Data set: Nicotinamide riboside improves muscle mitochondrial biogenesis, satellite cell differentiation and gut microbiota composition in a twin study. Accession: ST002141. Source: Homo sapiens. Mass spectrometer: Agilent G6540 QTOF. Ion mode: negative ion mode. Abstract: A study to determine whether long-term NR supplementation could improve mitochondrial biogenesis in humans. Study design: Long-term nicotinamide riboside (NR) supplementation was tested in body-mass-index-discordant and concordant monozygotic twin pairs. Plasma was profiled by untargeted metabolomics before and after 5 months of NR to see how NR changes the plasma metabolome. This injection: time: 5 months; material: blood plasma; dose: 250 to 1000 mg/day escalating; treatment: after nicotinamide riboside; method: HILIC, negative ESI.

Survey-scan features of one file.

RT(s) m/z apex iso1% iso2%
668 485.000 1.1e3 - -
668 494.993 1.1e3 - -
668 885.009 9.2e2 - -
669 614.999 1.2e3 - -
669 719.002 1.2e3 - -
669 608.998 1.1e3 - -
669 520.995 1.1e3 - -
669 761.003 1.1e3 - -
669 402.998 1.1e3 - -
669 659.000 1.0e3 - -
669 302.989 1.0e3 - -
669 751.005 9.8e2 - -
669 714.997 9.5e2 - -
669 919.005 9.0e2 - -
669 733.004 1.1e3 - -
669 669.001 1.1e3 - -
669 767.003 1.1e3 - -
669 592.996 1.1e3 - -
669 721.002 1.0e3 - -
669 574.998 1.0e3 - -
669 693.002 9.8e2 - -
669 687.001 9.6e2 - -
669 330.996 8.0e2 - -
669 935.006 8.0e2 - -
670 683.003 1.2e3 - -
670 620.995 1.1e3 - -
670 274.996 1.0e3 - -
670 793.000 8.8e2 - -
670 370.992 1.3e3 - -
670 707.002 1.2e3 - -
670 230.988 1.2e3 - -
670 663.002 1.1e3 - -
670 729.003 1.1e3 - -
670 674.999 1.1e3 - -
670 364.993 1.0e3 - -
670 803.001 9.9e2 - -
671 753.001 1.1e3 - -
671 336.990 1.1e3 - -
672 236.981 1.3e3 - -
672 462.996 1.2e3 - -
672 322.996 1.2e3 - -
672 629.005 9.4e2 - -
672 352.995 8.9e2 - -
672 919.020 8.7e2 - -
672 849.011 8.4e2 - -
672 983.002 8.3e2 - -
672 841.000 8.0e2 - -
672 446.998 1.1e3 - -
672 606.995 9.8e2 - -
673 438.992 1.2e3 - -
673 507.000 1.2e3 - -
673 590.998 1.2e3 - -
673 809.004 1.0e3 - -
673 366.996 1.0e3 - -
673 757.009 9.2e2 - -
673 708.993 8.5e2 - -
673 260.997 8.3e2 - -
673 619.001 1.2e3 - -
673 598.997 1.2e3 - -
673 765.012 1.1e3 - -
673 635.002 1.0e3 - -
673 905.010 1.0e3 - -
673 837.007 9.8e2 - -
673 655.006 9.5e2 - -
673 787.008 9.3e2 - -
673 831.000 8.6e2 - -
673 901.003 8.6e2 - -
674 502.992 1.3e3 - -
674 671.005 1.2e3 - -
674 515.001 1.1e3 - -
674 180.990 1.1e3 - -
674 805.015 9.5e2 - -
674 633.007 8.7e2 - -
674 925.005 8.2e2 - -
675 484.993 1.2e3 - -
675 694.999 1.2e3 - -
675 286.984 1.1e3 - -
675 894.995 9.7e2 - -
675 821.009 9.0e2 - -
675 258.999 1.2e3 - -
675 416.994 1.2e3 - -
675 413.000 1.1e3 - -
675 774.999 9.5e2 - -
675 963.008 8.5e2 - -
675 855.003 8.2e2 - -
676 600.997 1.0e3 - -
676 773.002 9.8e2 - -
676 784.994 9.7e2 - -
676 230.991 9.1e2 - -
676 464.995 1.2e3 - -
676 697.001 1.2e3 - -
676 861.004 1.1e3 - -
676 348.997 9.7e2 - -
676 981.008 8.6e2 - -
676 224.997 8.5e2 - -
677 476.996 1.2e3 - -
677 560.998 1.2e3 - -
677 661.000 1.2e3 - -
677 891.008 9.1e2 - -
677 291.000 8.1e2 - -
678 388.994 1.2e3 - -
678 470.994 1.1e3 - -
678 777.005 1.1e3 - -
678 803.012 9.8e2 - -
678 428.992 9.1e2 - -
678 378.992 9.1e2 - -
678 336.996 1.3e3 - -
678 553.000 1.2e3 - -
678 352.990 1.2e3 - -
678 417.000 1.2e3 - -
678 727.001 1.1e3 - -
678 250.994 1.0e3 - -
678 420.995 1.0e3 - -
678 867.008 9.5e2 - -
678 354.999 9.3e2 - -
678 226.991 8.9e2 - -
679 731.003 1.2e3 - -
679 699.002 1.2e3 43 -
679 336.992 1.1e3 - -
679 542.991 1.1e3 - -
679 271.000 9.6e2 - -
679 895.007 9.0e2 - -
679 857.005 8.5e2 - -
679 889.008 7.9e2 - -
680 463.001 1.3e3 - -
680 554.996 1.2e3 - -
680 629.005 1.1e3 - -
680 444.994 1.1e3 - -
680 494.988 1.1e3 - -
680 839.003 9.9e2 - -
680 913.005 8.1e2 - -
680 664.999 1.2e3 - -
680 663.003 1.1e3 - -
680 274.993 1.1e3 - -
680 797.002 1.1e3 - -
680 589.001 1.0e3 - -
680 601.004 1.0e3 - -
680 747.002 9.9e2 - -
680 841.007 8.5e2 - -
681 538.997 1.2e3 - -
681 302.988 1.1e3 - -
681 843.006 1.0e3 - -
681 626.997 9.9e2 - -
681 749.010 8.9e2 - -
681 911.011 8.6e2 - -
681 631.002 1.2e3 - -
681 685.008 1.2e3 - -
681 646.999 1.1e3 - -
681 562.993 1.1e3 - -
681 330.990 1.1e3 - -
681 725.004 9.6e2 - -
682 442.991 1.2e3 - -
682 354.994 1.2e3 - -
682 546.995 1.1e3 - -
682 903.013 1.1e3 - -
682 827.003 9.8e2 - -
682 712.998 9.1e2 - -
682 849.001 9.0e2 - -
682 212.996 9.0e2 - -
682 823.004 9.0e2 - -
682 1005.010 8.3e2 - -
683 795.001 1.1e3 - -
683 444.987 1.1e3 - -
683 272.997 1.1e3 - -
683 775.003 1.1e3 - -
683 639.001 9.6e2 - -
683 745.003 9.2e2 - -
683 620.999 1.2e3 - -
683 338.999 1.2e3 - -
683 771.003 1.2e3 - -
683 484.998 1.1e3 - -
683 751.003 1.1e3 - -
683 694.994 9.8e2 - -
683 526.999 9.6e2 - -
683 845.000 9.3e2 - -
683 847.002 9.2e2 - -
683 897.017 9.2e2 - -
683 722.999 8.7e2 - -
683 223.000 8.2e2 - -
683 933.009 8.0e2 - -
684 713.006 1.2e3 - -
684 360.991 1.2e3 - -
684 550.998 1.1e3 - -
684 320.997 1.1e3 - -
684 628.996 1.1e3 - -
684 764.997 1.1e3 - -
684 530.997 1.1e3 - -
684 520.997 1.0e3 - -
684 661.000 9.7e2 - -
684 859.009 8.6e2 - -
684 909.014 8.2e2 - -
684 462.994 1.3e3 - -
684 610.999 1.2e3 - -
684 460.994 1.2e3 - -
684 603.001 1.1e3 - -
684 671.001 1.0e3 - -
684 717.002 1.0e3 - -
684 236.995 1.0e3 - -
684 931.000 9.3e2 - -
684 821.002 8.7e2 - -
